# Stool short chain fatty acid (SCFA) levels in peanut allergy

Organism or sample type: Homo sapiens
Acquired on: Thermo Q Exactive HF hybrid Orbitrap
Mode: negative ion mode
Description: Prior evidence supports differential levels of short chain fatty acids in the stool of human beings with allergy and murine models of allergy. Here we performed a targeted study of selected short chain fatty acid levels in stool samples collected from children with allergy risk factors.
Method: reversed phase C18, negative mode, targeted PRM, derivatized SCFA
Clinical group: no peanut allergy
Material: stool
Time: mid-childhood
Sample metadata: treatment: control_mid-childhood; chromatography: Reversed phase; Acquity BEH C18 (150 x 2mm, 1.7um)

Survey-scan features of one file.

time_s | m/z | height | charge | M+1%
354 | 240.0625 | 1.9e4 | - | -
354 | 225.0545 | 1.9e4 | - | -
354 | 161.0348 | 1.8e4 | - | -
354 | 150.0299 | 1.8e4 | - | -
354 | 322.0626 | 1.7e4 | - | -
354 | 296.1265 | 1.7e4 | - | -
354 | 167.0646 | 1.7e4 | - | -
355 | 247.9236 | 2.0e4 | - | -
355 | 163.0258 | 1.9e4 | - | -
355 | 238.0839 | 1.6e4 | - | -
355 | 182.9209 | 2.6e4 | - | -
355 | 178.0250 | 4.7e4 | - | -
355 | 274.0947 | 4.3e4 | - | -
355 | 267.1001 | 4.0e4 | - | -
355 | 224.0786 | 3.8e4 | - | -
355 | 169.0723 | 2.9e4 | - | -
355 | 227.0784 | 2.8e4 | - | -
355 | 303.1212 | 2.8e4 | - | -
355 | 213.0624 | 2.7e4 | - | -
355 | 190.0809 | 2.7e4 | - | -
355 | 313.1056 | 2.6e4 | - | -
355 | 292.1053 | 2.4e4 | - | -
355 | 205.8666 | 2.2e4 | - | -
355 | 229.0576 | 2.1e4 | - | -
355 | 166.0725 | 2.1e4 | - | -
355 | 199.0384 | 2.0e4 | - | -
355 | 317.1003 | 1.9e4 | - | -
355 | 219.0995 | 1.9e4 | - | -
355 | 238.0579 | 1.9e4 | - | -
355 | 332.1115 | 1.8e4 | - | -
356 | 182.9210 | 4.5e4 | - | -
356 | 163.9073 | 3.4e4 | - | -
356 | 398.0819 | 2.8e4 | - | -
356 | 302.1008 | 1.8e4 | - | -
356 | 210.9399 | 1.6e4 | - | -
356 | 175.0272 | 1.5e4 | - | -
356 | 263.0524 | 2.8e4 | - | -
356 | 227.7934 | 2.0e4 | - | -
356 | 295.9822 | 1.9e4 | - | -
356 | 212.9824 | 1.4e4 | - | -
